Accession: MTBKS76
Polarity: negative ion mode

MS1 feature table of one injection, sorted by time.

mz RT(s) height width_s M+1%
994.407 713 4.6e3 18 46
406.024 713 3.6e3 18 -
413.104 713 3.6e3 12 -
436.072 713 3.5e3 12 -
329.151 713 3.4e3 12 -
300.047 713 3.3e3 18 -
437.071 713 3.1e3 12 43
419.121 713 2.8e3 12 -
778.473 713 2.6e3 18 47
164.072 713 2.5e3 18 -
210.077 713 2.5e3 18 -
317.997 713 2.5e3 21 -
316.997 713 2.4e3 18 -
408.021 713 2.1e3 18 -
362.018 713 1.9e3 21 -
1264.771 713 1.8e3 15 92
319.994 713 1.8e3 18 -
481.092 713 1.7e3 12 -
535.166 713 1.7e3 15 -
391.074 713 1.7e3 12 -
271.999 713 1.6e3 18 -
467.995 713 1.6e3 18 -
612.034 713 1.6e3 12 63
260.060 713 1.6e3 18 -
248.033 713 1.6e3 18 -
429.077 713 1.5e3 12 -
384.042 713 1.5e3 18 -
367.107 713 1.5e3 12 -
339.987 713 1.5e3 18 -
316.021 713 1.5e3 18 -
555.146 713 1.4e3 12 -
493.959 713 1.4e3 18 -
504.060 713 1.4e3 12 -
610.037 713 1.4e3 15 -
505.059 713 1.4e3 12 -
344.136 713 1.3e3 15 -
474.012 713 1.2e3 18 -
491.962 713 1.2e3 15 -
469.993 713 1.2e3 12 -
530.111 716 9.9e3 12 23
552.093 716 2.1e3 15 -
595.190 716 1.7e3 12 -
455.178 719 2.2e3 12 -
218.104 733 3.0e3 15 -
685.187 733 2.4e3 18 35
328.887 742 1.5e3 349 -
374.884 742 1.3e3 234 -
450.120 745 1.9e3 14 -
179.056 745 1.3e3 52 -
432.072 748 3.4e3 11 -
322.124 751 2.2e3 485 -
326.890 751 1.9e3 357 -
302.924 754 1.7e3 211 -
304.921 754 1.2e3 275 -
160.957 757 3.4e3 133 -
307.130 762 5.3e3 14 -
372.887 762 1.2e3 145 -
403.162 765 2.6e3 85 -
246.135 765 2.4e3 19 -
162.954 765 2.4e3 106 -
179.056 765 1.3e3 243 -
339.130 768 7.2e3 14 10
361.112 768 7.2e3 14 -
642.236 768 3.0e3 14 23
727.196 768 2.5e3 14 28
535.077 768 1.9e3 14 -
207.051 768 1.6e3 254 -
377.086 768 1.4e3 11 -
423.083 768 1.3e3 11 -
355.047 768 1.3e3 11 -
1265.991 768 1.3e3 471 -
513.095 770 4.8e3 14 -
515.092 770 2.6e3 14 -
429.100 770 1.5e3 14 -
537.073 770 1.3e3 14 -
432.065 770 1.3e3 99 -
351.130 785 1.6e3 30 -
611.186 791 3.6e3 13 -
162.954 801 2.2e3 45 -
533.153 806 5.4e3 15 -
207.060 813 2.6e3 175 -
261.008 815 2.8e3 15 -
160.957 818 3.4e3 96 -
375.094 821 1.4e3 11 -
359.099 824 2.9e3 14 -
597.293 830 8.0e3 14 29
749.276 830 3.6e3 14 -
264.653 830 3.1e3 14 -
751.273 830 2.5e3 14 -
551.287 830 2.5e3 17 29
565.282 830 2.1e3 14 -
591.228 830 2.1e3 14 -
401.113 830 1.8e3 17 -
665.281 830 1.5e3 11 -
249.125 832 4.7e3 14 -
836.287 835 1.2e3 11 -
282.900 838 1.7e3 349 -
629.186 847 1.8e4 14 26
697.174 847 2.0e3 12 33
337.114 847 1.5e3 14 -
281.124 850 1.5e3 23 -
512.099 850 1.4e3 93 45
291.135 855 2.7e3 77 -
471.173 858 2.0e3 20 -
526.091 861 1.5e3 22 -
769.397 861 1.2e3 22 52
396.951 864 2.0e3 20 -
222.986 864 1.2e3 20 -
154.999 864 1.2e3 25 -
985.331 867 1.3e3 22 -
535.168 869 2.9e3 14 -
790.281 875 3.2e3 11 -
982.347 875 2.3e3 23 48
1028.352 875 2.3e3 14 55
407.157 878 1.2e3 15 -
403.162 880 1.5e4 15 17
471.150 880 2.1e3 20 -
351.130 886 4.7e3 15 -
658.158 892 1.2e3 95 -
820.291 903 4.6e3 14 35
162.954 903 2.6e3 104 -
866.299 903 2.5e3 14 65
503.142 911 1.6e3 14 -
275.079 914 3.0e3 16 -
342.088 914 2.5e3 16 -
443.193 917 1.4e4 65 21
511.181 917 2.3e3 58 20
501.133 917 1.4e3 11 -
663.164 917 1.3e3 31 -
174.052 917 1.2e3 84 -
271.070 919 1.5e3 69 -
491.142 919 1.4e3 78 -
365.019 922 8.1e3 65 13
222.956 922 2.1e3 275 -
387.001 925 2.0e3 59 -
321.146 928 2.8e3 70 20
866.298 931 9.1e3 11 45
820.291 931 7.1e3 11 34
413.167 931 1.7e3 14 -
281.125 934 2.9e3 17 -
344.118 934 1.2e3 25 -
512.099 936 1.1e4 14 32
395.193 936 6.1e3 14 16
534.082 936 1.8e3 14 -
313.117 942 3.4e3 17 -
371.099 942 3.0e3 71 19
511.106 942 2.6e3 17 -
353.057 942 1.5e3 14 -
533.088 942 1.4e3 14 -
145.568 942 1.2e3 14 -
359.123 945 3.6e3 17 16
640.247 945 2.0e3 14 -
416.908 945 1.5e3 290 -
323.135 948 1.7e3 54 -
345.120 950 1.5e3 16 -
399.101 950 1.2e3 14 -
180.973 950 1.2e3 124 -
543.195 953 4.7e3 14 30
413.167 953 1.7e3 17 -
329.700 953 1.3e3 499 -
850.303 959 3.3e3 17 40
471.173 959 2.4e3 31 -
411.033 959 1.2e3 302 -
529.158 962 2.2e3 12 -
285.062 962 1.2e3 65 -
804.296 965 3.7e3 12 -
405.177 965 1.2e3 20 -
556.090 970 1.5e3 77 -
820.292 970 1.2e3 17 -
487.147 973 1.7e3 17 -
365.019 976 1.4e4 20 12
387.001 976 3.4e3 17 -
491.142 982 7.3e3 14 23
411.128 982 4.1e3 12 -
527.236 982 1.5e3 14 -
242.944 985 1.6e3 299 -
403.162 988 4.4e3 17 23
337.115 990 3.9e3 20 -
395.193 993 2.5e3 22 -
405.051 999 1.6e3 60 -
511.181 1002 1.6e4 17 21
663.164 1002 8.1e3 14 32
221.597 1002 4.9e3 14 -
685.147 1002 3.9e3 14 29
792.306 1002 3.1e3 14 45
579.169 1002 2.8e3 17 -
479.170 1002 2.6e3 14 -
147.732 1002 2.3e3 11 -
573.152 1002 2.2e3 17 -
465.175 1002 1.7e3 14 -
551.122 1002 1.5e3 17 -
174.956 1002 1.4e3 389 -
505.116 1002 1.3e3 14 -
539.182 1002 1.2e3 11 -
489.199 1004 1.2e3 11 -
669.268 1007 2.4e3 13 -
647.285 1007 1.9e3 11 -
658.158 1010 1.0e4 13 24
438.932 1010 2.7e3 906 -
341.088 1010 2.0e3 16 -
